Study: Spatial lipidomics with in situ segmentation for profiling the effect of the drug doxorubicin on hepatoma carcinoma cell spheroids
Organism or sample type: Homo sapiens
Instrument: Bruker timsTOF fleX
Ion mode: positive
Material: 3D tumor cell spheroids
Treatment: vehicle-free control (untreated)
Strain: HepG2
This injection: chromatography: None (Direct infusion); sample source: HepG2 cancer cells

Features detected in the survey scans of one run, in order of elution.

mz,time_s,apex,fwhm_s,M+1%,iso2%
457.013,885,5.4e3,0,-,-
273.036,885,1.3e4,1,17,-
760.575,885,1.2e4,1,-,-
786.591,885,6.2e3,1,47,-
758.559,885,5.4e3,1,52,-
706.529,885,5.0e3,1,39,-
732.544,885,1.0e4,1,45,-
261.084,887,1.0e4,1,9,6
283.065,887,7.3e3,1,-,-
239.103,887,7.2e3,1,9,-
184.070,888,1.6e4,0,7,-
333.014,888,7.7e3,0,18,-
760.575,888,4.9e3,0,-,-
732.545,888,5.1e3,0,47,-
250.916,888,8.9e3,0,-,-
357.973,888,4.7e3,0,28,19
283.056,888,1.6e4,1,26,-
395.111,888,1.5e4,1,14,-
786.591,889,7.6e3,0,51,-
758.559,889,6.8e3,0,56,-
361.967,889,6.8e3,1,40,-
760.575,889,1.4e4,0,47,13
732.544,889,1.4e4,0,48,22
706.529,889,5.3e3,0,44,-
457.014,889,9.6e3,0,14,-
782.557,890,6.7e3,2,46,-
754.526,890,5.2e3,1,-,-
496.715,890,2.0e4,1,-,-
382.820,890,1.8e4,1,-,-
381.813,890,9.4e3,1,-,-
457.014,890,8.4e3,0,12,-
495.708,890,5.7e3,1,-,-
273.036,891,8.1e3,1,18,-
283.066,891,7.2e3,0,13,4
184.070,892,1.7e4,1,7,-
760.575,892,1.1e4,1,47,15
732.545,892,9.1e3,1,51,27
786.591,892,5.0e3,1,61,28
758.560,892,5.0e3,1,42,-
273.036,892,1.9e4,0,17,-
496.716,892,1.3e4,0,-,-
382.821,892,1.2e4,0,-,-
381.813,892,7.2e3,0,-,-
283.065,893,5.7e3,1,-,-
261.084,893,8.3e3,1,10,-
239.102,893,5.5e3,2,11,-
273.036,894,2.3e4,1,18,3
333.014,894,9.1e3,1,15,-
361.967,894,8.0e3,1,-,-
283.056,894,1.3e4,0,26,-
273.036,894,2.2e4,1,19,-
250.916,894,5.7e3,0,-,-
357.973,894,4.7e3,0,27,-
395.111,894,1.7e4,0,14,-
261.084,894,5.6e3,0,-,-
273.036,895,1.8e4,0,15,-
732.545,895,1.3e4,0,48,22
758.560,895,6.8e3,0,41,-
706.529,895,5.3e3,0,-,-
760.575,896,1.6e4,1,50,-
782.557,896,9.3e3,1,47,27
786.591,896,8.7e3,1,56,-
754.526,896,5.2e3,1,46,-
808.572,896,4.9e3,1,49,-
273.036,896,1.8e4,0,15,-
273.036,897,7.7e3,1,-,-
457.013,897,5.6e3,0,-,-
273.036,898,2.0e4,1,17,-
760.575,898,2.0e4,1,43,13
732.544,898,1.7e4,1,39,28
382.820,898,1.2e4,0,-,-
496.715,898,1.1e4,0,-,-
786.590,898,9.3e3,1,52,28
758.559,898,8.3e3,1,48,-
706.529,898,7.9e3,1,43,8
381.813,898,7.9e3,0,-,-
361.967,898,7.8e3,1,35,7
261.084,899,9.5e3,1,12,5
239.102,899,7.0e3,1,-,-
283.057,900,9.1e3,0,26,-
382.820,900,2.6e4,1,8,-
381.813,900,1.7e4,1,-,-
495.708,900,1.1e4,1,-,-
246.806,900,7.2e3,1,-,-
364.810,900,6.6e3,1,-,-
610.610,900,4.9e3,1,-,-
361.967,901,5.7e3,1,35,-
333.014,901,5.3e3,1,14,-
382.820,901,2.3e4,0,-,-
496.715,901,2.1e4,0,-,-
381.813,901,1.4e4,0,-,-
732.544,901,1.0e4,2,-,-
495.708,901,8.4e3,0,-,-
246.806,901,6.8e3,0,-,-
457.014,901,8.0e3,0,13,-
184.070,902,2.5e4,2,6,2
786.591,902,7.4e3,2,49,25
457.014,903,8.3e3,0,-,-
782.557,903,6.0e3,2,45,-
457.014,904,6.1e3,0,13,-
382.821,904,2.7e4,0,-,-
381.813,904,1.5e4,0,-,-
760.575,904,1.4e4,1,46,14
732.544,904,1.3e4,1,47,25
786.591,904,6.7e3,1,51,27
758.560,904,6.1e3,1,47,-
361.968,904,5.6e3,1,-,-
706.529,904,5.4e3,1,41,13
760.576,905,7.1e3,1,43,12
732.545,905,6.8e3,1,43,-
395.111,905,2.5e4,1,16,3
261.084,905,6.6e3,1,12,5
239.102,905,6.3e3,1,10,6
283.057,906,5.4e3,1,32,-
457.014,906,5.1e3,0,13,-
250.916,906,4.8e3,0,-,-
273.036,907,2.3e4,0,17,3
184.070,907,1.9e4,0,-,-
361.967,907,5.3e3,1,39,-
760.576,907,1.1e4,0,44,15
732.545,907,1.0e4,0,47,24
786.592,907,5.3e3,0,-,-
758.561,907,5.3e3,0,54,-
457.014,908,6.0e3,0,-,-
184.070,908,2.1e4,0,6,-
273.036,908,1.2e4,0,17,-
786.591,908,6.5e3,0,47,-
395.111,909,1.7e4,1,15,3
283.065,909,6.6e3,1,12,6
261.084,909,6.4e3,1,9,5
782.557,909,5.7e3,2,-,-
273.036,910,1.3e4,1,15,-
184.070,910,1.9e4,2,6,-
361.967,910,7.0e3,1,40,8
382.821,910,2.1e4,0,-,-
496.716,910,2.1e4,0,7,-
381.813,910,1.2e4,0,-,-
495.708,910,7.8e3,0,-,-
760.575,910,9.5e3,1,39,13
732.545,910,8.3e3,2,51,26
395.111,911,1.0e4,1,16,3
361.967,912,8.0e3,0,-,-
333.014,912,5.4e3,0,14,-
433.233,912,5.0e3,0,31,-
395.111,912,1.5e4,1,16,4
184.070,912,2.5e4,1,5,-
760.575,912,1.1e4,1,44,12
732.544,912,1.0e4,1,46,21
758.560,912,6.4e3,1,45,-
782.557,912,5.7e3,1,47,-
786.592,912,5.3e3,1,63,-
457.014,914,6.2e3,0,-,-
283.065,914,6.0e3,1,-,-
261.084,914,5.3e3,1,-,-
361.967,914,6.3e3,0,40,-
273.036,914,1.4e4,0,15,-
760.575,914,7.6e3,1,46,14
732.544,914,7.0e3,1,46,-
273.036,915,1.3e4,0,17,-
